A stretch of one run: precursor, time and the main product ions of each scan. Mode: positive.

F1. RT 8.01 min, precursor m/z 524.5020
(507.4258) 1.00 | (508.4294) 0.39 | (283.1742) 0.29 | (133.0860) 0.17 | (177.1108) 0.14 | (313.3102) 0.13 | (357.3369) 0.11 | (509.4321) 0.07 | (419.3722) 0.06 | (365.1375) 0.04

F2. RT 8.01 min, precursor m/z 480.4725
(463.4011) 1.00 | (464.4006) 0.31 | (239.1464) 0.28 | (133.0859) 0.18 | (313.3168) 0.17 | (465.4066) 0.12 | (177.1195) 0.11 | (141.1115) 0.08 | (241.1515) 0.07 | (98.0711) 0.07 | (112.0882) 0.07 | (134.0858) 0.07 | (195.0334) 0.07 | (221.1367) 0.07 | (240.1493) 0.07 | (267.1383) 0.07 | (285.8354) 0.06 | (303.2366) 0.06

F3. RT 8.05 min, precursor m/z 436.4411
(419.3720) 1.00 | (195.1228) 0.26 | (420.3749) 0.23 | (133.0867) 0.09 | (177.1106) 0.07 | (225.2522) 0.07 | (421.3792) 0.07 | (196.1270) 0.06 | (313.3099) 0.05 | (314.3143) 0.04

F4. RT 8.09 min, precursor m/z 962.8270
(173.1516) 1.00 | (174.1514) 0.49 | (946.7083) 0.40 | (290.2417) 0.39 | (442.0497) 0.36 | (231.1894) 0.33 | (347.2859) 0.33 | (630.3022) 0.33 | (277.1386) 0.31 | (619.7045) 0.31 | (257.2448) 0.30 | (285.1611) 0.30 | (293.2103) 0.30 | (350.2899) 0.30 | (563.4479) 0.30 | (578.9152) 0.30 | (115.1113) 0.29 | (118.9429) 0.29

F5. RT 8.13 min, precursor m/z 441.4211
(149.0997) 1.00 | (133.1075) 0.52 | (121.0994) 0.49 | (369.3197) 0.44 | (107.0826) 0.43 | (145.1048) 0.43 | (123.9318) 0.41 | (95.0828) 0.39 | (133.0815) 0.38 | (135.0822) 0.38 | (235.1710) 0.38 | (303.2364) 0.38 | (161.1325) 0.36 | (185.1297) 0.36 | (105.0675) 0.34 | (109.0690) 0.34 | (136.1177) 0.34 | (175.1447) 0.34

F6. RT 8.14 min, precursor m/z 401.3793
(399.2995) 1.00 | (107.0825) 0.78 | (209.1325) 0.73 | (381.4075) 0.68 | (169.1033) 0.65 | (219.1762) 0.65 | (262.1407) 0.65 | (107.0517) 0.62 | (138.9924) 0.62 | (299.1644) 0.62 | (295.2396) 0.59 | (111.0422) 0.57 | (145.1205) 0.57 | (160.0917) 0.57 | (175.1078) 0.57 | (189.1197) 0.57 | (201.1561) 0.57 | (252.9703) 0.57

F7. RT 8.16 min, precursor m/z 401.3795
(291.2672) 1.00 | (203.1434) 0.61 | (197.0180) 0.48 | (291.1099) 0.46 | (105.0837) 0.45 | (173.1261) 0.45 | (334.2598) 0.45 | (236.2117) 0.43 | (225.1598) 0.41 | (233.0747) 0.41 | (385.3472) 0.41 | (159.1159) 0.39 | (111.0840) 0.38 | (132.1015) 0.38 | (143.0820) 0.38 | (145.1012) 0.38 | (347.3635) 0.38 | (105.0654) 0.36

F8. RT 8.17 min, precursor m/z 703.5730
(365.1367) 1.00 | (701.5254) 0.11 | (195.1219) 0.09 | (360.1799) 0.09 | (147.1177) 0.09 | (124.0778) 0.08 | (469.3169) 0.07 | (700.6370) 0.07 | (108.0889) 0.07 | (111.0820) 0.07 | (163.0720) 0.07 | (221.1350) 0.07 | (131.0705) 0.06 | (164.0811) 0.06 | (364.7597) 0.06 | (403.1274) 0.06 | (449.8340) 0.06 | (265.1593) 0.06

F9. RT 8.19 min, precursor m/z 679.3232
(365.1357) 1.00 | (337.1038) 0.67 | (366.1400) 0.26 | (338.1099) 0.11 | (598.4805) 0.09 | (673.4756) 0.08 | (367.1396) 0.07 | (487.8899) 0.07 | (677.4734) 0.06 | (355.7852) 0.06 | (675.4636) 0.05 | (270.7148) 0.05 | (385.3628) 0.05 | (535.4805) 0.05 | (152.9503) 0.05 | (368.1472) 0.05 | (142.1157) 0.05 | (177.1157) 0.05

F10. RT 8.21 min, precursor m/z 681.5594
(365.1353) 1.00 | (337.1049) 0.50 | (366.1394) 0.22 | (338.1063) 0.10

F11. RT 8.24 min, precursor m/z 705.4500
(365.1349) 1.00 | (366.1393) 0.26 | (585.4324) 0.26 | (606.4561) 0.16 | (338.1827) 0.11 | (603.4355) 0.11 | (626.5058) 0.10 | (641.4929) 0.09 | (685.4969) 0.09 | (212.1422) 0.08 | (215.1443) 0.08 | (703.5008) 0.08 | (702.6362) 0.08 | (372.1025) 0.08 | (586.4395) 0.08 | (663.4863) 0.08 | (185.0078) 0.07 | (267.1655) 0.07

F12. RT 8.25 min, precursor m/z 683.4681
(603.4413) 1.00 | (366.1376) 0.40 | (604.4456) 0.25 | (365.1342) 0.23 | (338.1052) 0.14 | (279.2277) 0.12 | (337.1034) 0.11 | (605.4443) 0.11 | (227.0791) 0.10 | (175.1419) 0.09 | (227.1300) 0.09 | (367.1519) 0.09 | (672.9824) 0.09 | (253.1504) 0.09 | (327.2986) 0.09 | (297.2826) 0.08 | (486.7048) 0.08 | (648.0412) 0.08

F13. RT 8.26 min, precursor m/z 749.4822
(629.4583) 1.00 | (649.4658) 0.77 | (115.1099) 0.54 | (630.4639) 0.49 | (269.2492) 0.44 | (337.1061) 0.43 | (648.4777) 0.40 | (214.1542) 0.35 | (585.4249) 0.35 | (175.1319) 0.33 | (215.0597) 0.33 | (309.2032) 0.32 | (746.6346) 0.32 | (279.7262) 0.31 | (440.3329) 0.31 | (492.3401) 0.31 | (173.1532) 0.30 | (233.1690) 0.30

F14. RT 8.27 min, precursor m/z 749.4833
(629.4612) 1.00 | (233.1756) 0.62 | (175.1393) 0.53 | (269.2578) 0.48 | (631.4595) 0.42 | (124.0845) 0.39 | (214.1569) 0.36 | (415.2132) 0.35 | (230.1456) 0.34 | (746.6505) 0.34 | (115.1121) 0.32 | (361.2820) 0.32 | (215.1561) 0.30 | (261.2112) 0.30 | (273.1708) 0.30 | (298.7407) 0.30 | (744.0928) 0.30 | (747.0463) 0.30

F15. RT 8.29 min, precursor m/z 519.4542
(510.8912) 1.00 | (511.3917) 0.91 | (513.3673) 0.40 | (511.8989) 0.27 | (173.1521) 0.23 | (513.8694) 0.22 | (269.7166) 0.19 | (117.0917) 0.16 | (214.1515) 0.15 | (365.1376) 0.14 | (115.1108) 0.14 | (357.2871) 0.13 | (455.0192) 0.12 | (232.1954) 0.11 | (239.1085) 0.11 | (287.6903) 0.11 | (446.3198) 0.11 | (517.3738) 0.11

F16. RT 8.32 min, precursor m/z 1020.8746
(173.1529) 1.00 | (351.1165) 0.83 | (907.5487) 0.80 | (321.2228) 0.77 | (517.3249) 0.77 | (1004.7896) 0.77 | (231.2025) 0.73 | (351.2245) 0.73 | (368.2160) 0.73 | (1017.1491) 0.73 | (1018.7097) 0.73 | (115.1109) 0.70 | (117.0895) 0.70 | (232.1922) 0.70 | (289.2327) 0.70 | (561.3682) 0.67 | (693.4223) 0.67 | (791.1438) 0.67

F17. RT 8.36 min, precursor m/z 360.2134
(163.0750) 1.00 | (105.0326) 0.16 | (164.0790) 0.14

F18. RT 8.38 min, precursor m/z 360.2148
(163.0756) 1.00 | (105.0336) 0.44 | (164.0789) 0.15 | (106.0337) 0.07 | (251.0416) 0.04

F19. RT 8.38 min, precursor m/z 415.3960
(379.3301) 1.00 | (413.3667) 0.69 | (107.0845) 0.64 | (214.1248) 0.59 | (270.8588) 0.59 | (107.9711) 0.54 | (145.0988) 0.54 | (158.0029) 0.54 | (223.0254) 0.54 | (282.0356) 0.54 | (165.0835) 0.49 | (236.9059) 0.49 | (246.9847) 0.49 | (398.3515) 0.41 | (413.3191) 0.38

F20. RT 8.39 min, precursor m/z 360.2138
(163.0747) 1.00 | (105.0339) 0.34 | (164.0786) 0.27 | (106.0373) 0.06 | (165.0784) 0.06 | (107.0722) 0.05 | (328.1661) 0.04 | (148.9635) 0.04

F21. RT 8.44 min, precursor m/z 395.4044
(105.0695) 1.00 | (145.1016) 0.91 | (297.2595) 0.91 | (275.2768) 0.80 | (131.0855) 0.78 | (393.2976) 0.78 | (117.0702) 0.74 | (157.1008) 0.70 | (130.0754) 0.65 | (151.0970) 0.63 | (115.0588) 0.57 | (135.1145) 0.57 | (159.1116) 0.57 | (175.9560) 0.57 | (108.0910) 0.54 | (146.1017) 0.54 | (379.3187) 0.54 | (125.1321) 0.52

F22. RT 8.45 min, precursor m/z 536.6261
(284.2891) 1.00 | (297.2827) 0.69 | (520.4671) 0.59 | (319.0705) 0.49 | (272.2613) 0.48 | (534.5747) 0.43 | (471.0675) 0.39 | (217.1556) 0.38 | (285.2999) 0.38 | (369.9579) 0.38 | (283.1789) 0.36 | (213.1978) 0.34 | (235.1404) 0.34 | (107.9660) 0.33 | (463.8625) 0.33 | (130.1230) 0.31 | (144.1353) 0.31 | (173.1478) 0.31

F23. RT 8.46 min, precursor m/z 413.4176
(395.3670) 1.00 | (396.3691) 0.42 | (105.0688) 0.32 | (159.1163) 0.28 | (133.0987) 0.26 | (301.1430) 0.24 | (135.1145) 0.24 | (107.0846) 0.20 | (143.0857) 0.20 | (177.1242) 0.20 | (255.2074) 0.20 | (247.2437) 0.19 | (131.0843) 0.18 | (411.3698) 0.18 | (123.1131) 0.17 | (157.1011) 0.17 | (161.1313) 0.17 | (187.1441) 0.17

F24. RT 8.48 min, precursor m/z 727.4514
(337.1052) 1.00 | (338.1059) 0.27 | (387.2310) 0.15 | (413.2682) 0.13 | (412.3862) 0.09 | (95.0912) 0.09 | (320.7456) 0.09 | (111.0778) 0.09 | (725.5838) 0.09 | (220.9282) 0.08 | (421.9050) 0.08 | (691.9312) 0.08 | (724.6280) 0.08 | (173.1505) 0.08 | (267.1544) 0.08 | (339.1013) 0.08 | (119.0839) 0.07 | (138.0867) 0.07

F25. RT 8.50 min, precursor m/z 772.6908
(337.1028) 1.00 | (755.5924) 0.74 | (365.1368) 0.67 | (770.5668) 0.62 | (150.1234) 0.60 | (457.2962) 0.60 | (133.0871) 0.57 | (192.1891) 0.57 | (371.0967) 0.57 | (589.2947) 0.57 | (98.9749) 0.55 | (247.0973) 0.55 | (309.2802) 0.55 | (177.1083) 0.52 | (178.1121) 0.52 | (265.1885) 0.52 | (371.1636) 0.52 | (389.2682) 0.52

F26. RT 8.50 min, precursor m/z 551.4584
(548.9210) 1.00 | (548.4248) 0.87 | (539.9164) 0.56 | (542.3906) 0.52 | (542.8887) 0.51 | (548.4963) 0.36 | (540.4144) 0.35 | (173.1545) 0.29 | (543.9060) 0.24 | (298.7381) 0.22 | (540.9091) 0.22 | (549.4261) 0.21 | (541.4136) 0.19 | (231.1940) 0.18 | (277.2160) 0.16 | (214.1598) 0.15 | (337.1124) 0.14 | (105.9007) 0.14

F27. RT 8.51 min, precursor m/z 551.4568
(548.9263) 1.00 | (548.4234) 0.62 | (540.4116) 0.44 | (542.3881) 0.43 | (549.4310) 0.40 | (540.9115) 0.36 | (173.1533) 0.34 | (539.9125) 0.31 | (542.8911) 0.29 | (269.7202) 0.19 | (289.2391) 0.17 | (174.1592) 0.17 | (185.1296) 0.17 | (548.5012) 0.17 | (117.0938) 0.16 | (214.1541) 0.16 | (295.2284) 0.15 | (298.7419) 0.15

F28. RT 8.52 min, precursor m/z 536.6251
(284.2939) 1.00 | (117.0917) 0.35 | (285.2939) 0.33 | (320.2435) 0.28 | (158.1454) 0.24 | (236.1262) 0.23 | (326.3605) 0.23 | (175.1130) 0.23 | (261.2063) 0.23 | (283.1654) 0.23 | (115.1129) 0.22 | (210.1112) 0.21 | (234.1779) 0.21 | (271.1043) 0.21 | (173.1488) 0.20 | (116.1062) 0.19 | (284.8106) 0.19 | (366.1406) 0.19

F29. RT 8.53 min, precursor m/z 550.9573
(548.4235) 1.00 | (539.9118) 0.61 | (540.4123) 0.58 | (548.9239) 0.58 | (549.4278) 0.37 | (173.1540) 0.36 | (542.3901) 0.34 | (289.2379) 0.23 | (233.1732) 0.22 | (542.8976) 0.16 | (185.1342) 0.14 | (270.2196) 0.14 | (243.1726) 0.14 | (369.2610) 0.13 | (214.1525) 0.12 | (115.1116) 0.12 | (337.1031) 0.12 | (117.0888) 0.11

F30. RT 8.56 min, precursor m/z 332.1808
(149.0590) 1.00 | (150.0645) 0.24 | (105.0323) 0.20 | (269.1893) 0.06 | (147.0791) 0.05 | (249.8334) 0.05 | (194.0819) 0.04 | (209.1239) 0.04 | (308.8433) 0.04

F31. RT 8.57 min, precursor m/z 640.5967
(623.5024) 1.00 | (337.0951) 0.85 | (173.1558) 0.68 | (624.5164) 0.64 | (325.1980) 0.59 | (638.4102) 0.55 | (371.2263) 0.53 | (405.3184) 0.44 | (365.1241) 0.42 | (178.1361) 0.41 | (243.1781) 0.39 | (135.1007) 0.38 | (237.1174) 0.38 | (341.3355) 0.38 | (126.0993) 0.36 | (184.8912) 0.35 | (227.1392) 0.35 | (121.0972) 0.33

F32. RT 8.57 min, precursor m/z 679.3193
(365.1350) 1.00 | (337.1029) 0.54 | (366.1364) 0.17 | (283.2632) 0.12 | (338.1063) 0.12 | (676.5865) 0.08 | (367.1357) 0.06 | (309.2629) 0.05

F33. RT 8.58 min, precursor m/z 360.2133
(163.0759) 1.00 | (105.0331) 0.35 | (164.0771) 0.13 | (106.0389) 0.12

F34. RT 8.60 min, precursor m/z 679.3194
(365.1364) 1.00 | (337.1056) 0.61 | (366.1389) 0.25 | (283.2645) 0.15 | (338.1093) 0.12 | (367.1394) 0.09 | (677.6047) 0.07 | (662.6248) 0.07 | (676.5949) 0.05 | (677.4987) 0.05 | (282.2497) 0.04 | (491.3310) 0.04

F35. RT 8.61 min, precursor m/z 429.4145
(175.1104) 1.00 | (411.3594) 0.79 | (261.1116) 0.74 | (148.1203) 0.67 | (383.3581) 0.67 | (176.1143) 0.64 | (244.9454) 0.62 | (125.0599) 0.59 | (169.0982) 0.59 | (145.1003) 0.56 | (182.1064) 0.56 | (211.1531) 0.56 | (221.0258) 0.56 | (410.2409) 0.56 | (427.3502) 0.56 | (93.0701) 0.54 | (116.0848) 0.54 | (165.9585) 0.54

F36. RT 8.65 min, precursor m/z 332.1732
(149.0595) 1.00 | (105.0331) 0.28 | (150.0620) 0.17 | (308.8680) 0.05 | (315.3205) 0.05 | (152.0714) 0.04

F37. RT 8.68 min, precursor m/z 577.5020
(568.9306) 1.00 | (569.4315) 0.65 | (173.1537) 0.46 | (117.0917) 0.39 | (536.5730) 0.39 | (571.4134) 0.38 | (337.1029) 0.37 | (269.7169) 0.34 | (569.9377) 0.33 | (261.1112) 0.31 | (472.8558) 0.29 | (175.1297) 0.24 | (327.7656) 0.24 | (338.1042) 0.24 | (575.4522) 0.21 | (571.9243) 0.21 | (562.5039) 0.20 | (115.1100) 0.19

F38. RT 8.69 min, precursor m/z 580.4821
(578.4534) 1.00 | (577.9488) 0.78 | (569.4388) 0.69 | (577.4435) 0.57 | (173.1510) 0.40 | (571.9094) 0.26 | (330.7467) 0.21 | (337.1029) 0.20 | (385.7963) 0.20 | (568.9316) 0.18 | (571.4106) 0.18 | (569.9371) 0.18 | (536.5819) 0.17 | (289.2332) 0.16 | (293.2103) 0.16 | (578.9489) 0.16 | (233.1700) 0.15 | (131.0888) 0.13

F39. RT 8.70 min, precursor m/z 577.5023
(568.9340) 1.00 | (569.4305) 0.52 | (117.0911) 0.29 | (173.1539) 0.26 | (571.4082) 0.23 | (337.1038) 0.22 | (365.1342) 0.20 | (571.9088) 0.19 | (569.9330) 0.18 | (231.1943) 0.17 | (570.4467) 0.16 | (359.7657) 0.12 | (175.1303) 0.12 | (159.1398) 0.12 | (301.2155) 0.12 | (115.1133) 0.11 | (261.1077) 0.11 | (262.1133) 0.10

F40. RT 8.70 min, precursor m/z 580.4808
(577.9471) 1.00 | (577.4470) 0.67 | (578.4470) 0.65 | (568.9296) 0.59 | (569.4349) 0.51 | (173.1530) 0.32 | (231.1911) 0.31 | (571.4121) 0.29 | (117.0916) 0.28 | (571.9086) 0.28 | (569.9345) 0.28 | (536.5762) 0.25 | (115.1108) 0.20 | (445.3126) 0.18 | (243.1708) 0.17 | (330.7434) 0.17 | (157.1180) 0.16 | (337.1107) 0.16

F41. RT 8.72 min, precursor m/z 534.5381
(284.2956) 1.00 | (283.1690) 0.76 | (285.3010) 0.52 | (367.1335) 0.48 | (296.2615) 0.45 | (312.3231) 0.43 | (516.4804) 0.41 | (531.3940) 0.41 | (280.1558) 0.40 | (338.1019) 0.40 | (147.1130) 0.36 | (237.2123) 0.36 | (262.2697) 0.36 | (264.2716) 0.36 | (281.2984) 0.36 | (446.1521) 0.36 | (97.1008) 0.34 | (102.0949) 0.34

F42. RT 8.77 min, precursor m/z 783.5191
(365.1352) 1.00 | (366.1403) 0.33 | (781.0811) 0.15 | (781.5864) 0.15 | (337.1043) 0.12 | (780.5886) 0.10 | (214.1524) 0.09 | (442.3020) 0.09 | (269.7229) 0.08 | (471.2963) 0.08 | (243.1686) 0.07 | (231.1992) 0.07 | (291.2151) 0.07 | (299.2425) 0.07 | (579.5564) 0.07 | (299.7321) 0.06 | (349.2561) 0.06 | (368.1474) 0.06

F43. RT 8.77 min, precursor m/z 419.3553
(149.0227) 1.00 | (337.1020) 0.25 | (167.0350) 0.19 | (217.1546) 0.16 | (275.1649) 0.14 | (293.1757) 0.13 | (417.3513) 0.12 | (127.1474) 0.12 | (231.1906) 0.12 | (121.0306) 0.10 | (119.0860) 0.09 | (175.1499) 0.09 | (286.2656) 0.09 | (226.9493) 0.09 | (417.2701) 0.09 | (111.0422) 0.09 | (112.0881) 0.09 | (128.1561) 0.09

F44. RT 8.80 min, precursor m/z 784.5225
(365.1357) 1.00 | (781.6067) 0.11 | (272.1959) 0.11 | (337.1075) 0.11 | (255.1572) 0.08 | (366.1426) 0.08 | (234.1781) 0.08 | (367.1342) 0.07 | (243.1759) 0.06 | (298.7280) 0.06 | (173.1555) 0.06 | (475.2825) 0.06 | (270.7158) 0.06 | (330.2806) 0.06 | (471.3071) 0.06 | (475.9396) 0.06 | (133.0861) 0.06 | (357.2891) 0.06

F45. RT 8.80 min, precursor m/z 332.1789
(149.0602) 1.00 | (105.0332) 0.27 | (150.0615) 0.13 | (151.0702) 0.08 | (104.0327) 0.05 | (106.0502) 0.05 | (107.9666) 0.05 | (137.1328) 0.05 | (106.0333) 0.04 | (149.0244) 0.04

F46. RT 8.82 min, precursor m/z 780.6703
(365.1345) 1.00 | (366.1403) 0.21 | (471.3048) 0.07 | (337.1046) 0.04

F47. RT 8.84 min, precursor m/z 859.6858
(441.2972) 1.00 | (442.2985) 0.26 | (443.3144) 0.12 | (407.3184) 0.08 | (117.0874) 0.08 | (345.1956) 0.08 | (427.3461) 0.08 | (857.6570) 0.08 | (107.0867) 0.07 | (255.2259) 0.07 | (315.1581) 0.07 | (734.3894) 0.07 | (179.1486) 0.07 | (337.0942) 0.07 | (352.2129) 0.07 | (429.0701) 0.07 | (844.6057) 0.07 | (857.1625) 0.07

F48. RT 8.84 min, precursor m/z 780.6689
(365.1361) 1.00 | (366.1394) 0.18 | (471.3113) 0.06 | (255.2280) 0.05 | (778.6697) 0.04

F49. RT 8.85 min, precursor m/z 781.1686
(365.1344) 1.00 | (366.1354) 0.13 | (173.1554) 0.06 | (778.6732) 0.04

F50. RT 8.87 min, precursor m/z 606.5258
(597.9468) 1.00 | (598.4501) 0.83 | (600.9274) 0.50 | (269.7181) 0.41 | (604.5469) 0.41 | (365.1389) 0.39 | (366.1379) 0.33 | (441.2975) 0.33 | (606.5327) 0.33 | (118.0921) 0.31 | (299.2414) 0.31 | (598.9675) 0.31 | (412.7495) 0.30 | (481.3965) 0.30 | (193.9600) 0.28 | (300.2556) 0.28 | (302.2330) 0.28 | (116.1135) 0.27

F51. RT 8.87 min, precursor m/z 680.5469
(365.1351) 1.00 | (663.4511) 0.65 | (337.1046) 0.44 | (439.1972) 0.35 | (366.1390) 0.29 | (327.0755) 0.28 | (664.4592) 0.27 | (383.1410) 0.26 | (261.1083) 0.23 | (495.2647) 0.21 | (440.2091) 0.19 | (283.2618) 0.17 | (384.1449) 0.14 | (496.2764) 0.11 | (607.3959) 0.10 | (328.0846) 0.09 | (677.6133) 0.09 | (608.3899) 0.09

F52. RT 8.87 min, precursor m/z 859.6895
(441.2974) 1.00 | (442.3003) 0.42 | (857.6829) 0.12 | (315.1619) 0.10 | (443.3075) 0.09 | (175.1314) 0.07 | (171.0091) 0.07 | (291.2185) 0.07 | (231.1935) 0.06 | (357.9038) 0.06 | (101.0548) 0.06 | (245.1353) 0.06 | (264.2697) 0.06 | (176.1328) 0.06 | (327.7702) 0.06 | (856.6558) 0.06 | (459.3110) 0.05 | (857.6443) 0.05

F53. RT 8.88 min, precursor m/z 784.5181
(365.1347) 1.00 | (366.1377) 0.34 | (241.2007) 0.06 | (781.0906) 0.06 | (269.7195) 0.05 | (782.5909) 0.05 | (173.1531) 0.05 | (233.1749) 0.04 | (780.5910) 0.04 | (337.1101) 0.04

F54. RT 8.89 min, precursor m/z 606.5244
(598.4559) 1.00 | (597.9561) 0.79 | (173.1534) 0.45 | (598.9476) 0.33 | (600.4469) 0.33 | (255.2310) 0.32 | (256.2415) 0.28 | (115.1132) 0.25 | (269.7231) 0.23 | (327.7687) 0.23 | (603.4393) 0.20 | (365.1381) 0.19 | (599.4539) 0.19 | (337.1016) 0.17 | (231.1928) 0.16 | (604.5461) 0.16 | (365.0411) 0.16 | (270.2442) 0.15

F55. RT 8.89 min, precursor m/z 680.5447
(663.4524) 1.00 | (383.1400) 0.75 | (365.1361) 0.74 | (439.2023) 0.57 | (664.4547) 0.49 | (337.1042) 0.42 | (384.1437) 0.33 | (327.0784) 0.31 | (440.2104) 0.28 | (495.2614) 0.25 | (261.1081) 0.24 | (328.0756) 0.15 | (366.1432) 0.14 | (607.3900) 0.11 | (338.1102) 0.10 | (497.2621) 0.10 | (251.0469) 0.10 | (496.2666) 0.09

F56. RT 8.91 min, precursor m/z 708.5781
(365.1353) 1.00 | (439.2020) 0.74 | (663.4518) 0.72 | (383.1411) 0.66 | (664.4523) 0.47 | (495.2623) 0.42 | (384.1406) 0.22 | (440.2082) 0.20 | (327.0769) 0.20 | (366.1362) 0.19 | (269.2483) 0.19 | (496.2689) 0.17 | (251.0452) 0.15 | (706.6058) 0.12 | (665.4573) 0.11 | (95.0854) 0.10 | (307.1078) 0.10 | (608.4058) 0.08

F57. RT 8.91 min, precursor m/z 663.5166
(383.1391) 1.00 | (439.2006) 0.68 | (327.0771) 0.51 | (607.3943) 0.51 | (269.2522) 0.41 | (495.2669) 0.34 | (608.3931) 0.32 | (328.0817) 0.27 | (251.0468) 0.26 | (384.1449) 0.26 | (442.3007) 0.23 | (551.3347) 0.22 | (265.2760) 0.19 | (406.2195) 0.18 | (427.3748) 0.17 | (247.1724) 0.16 | (440.2103) 0.16 | (496.2771) 0.16

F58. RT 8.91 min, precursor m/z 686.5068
(441.2183) 1.00 | (383.1467) 0.73 | (666.4682) 0.71 | (344.3390) 0.60 | (256.2636) 0.58 | (357.7723) 0.56 | (255.2351) 0.54 | (654.3232) 0.54 | (282.2796) 0.50 | (301.2073) 0.48 | (497.2853) 0.48 | (282.9515) 0.46 | (313.1035) 0.46 | (431.3135) 0.46 | (285.2404) 0.44 | (383.4684) 0.44 | (496.2760) 0.44 | (618.5100) 0.44

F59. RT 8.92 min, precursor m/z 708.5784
(663.4539) 1.00 | (365.1349) 0.91 | (664.4561) 0.63 | (439.2030) 0.62 | (383.1405) 0.55 | (495.2660) 0.38 | (366.1371) 0.24 | (440.2081) 0.23 | (327.0773) 0.22 | (607.3888) 0.17 | (384.1437) 0.14 | (665.4532) 0.12 | (328.0787) 0.11 | (496.2686) 0.11 | (706.6181) 0.10 | (307.1062) 0.10 | (251.0513) 0.08 | (269.2506) 0.07

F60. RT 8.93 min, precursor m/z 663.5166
(327.0784) 1.00 | (383.1392) 0.95 | (607.3931) 0.35 | (328.0790) 0.33 | (439.2013) 0.31 | (440.2106) 0.18 | (251.0485) 0.17 | (551.3265) 0.16 | (496.2664) 0.15 | (269.2467) 0.15 | (495.2640) 0.14 | (608.3958) 0.14 | (384.1422) 0.12 | (307.1094) 0.10 | (552.3224) 0.10 | (283.2625) 0.09 | (609.3887) 0.09 | (326.9644) 0.07

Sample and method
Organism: Homo sapiens
Acquired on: maXis
Material: skin swab
Title: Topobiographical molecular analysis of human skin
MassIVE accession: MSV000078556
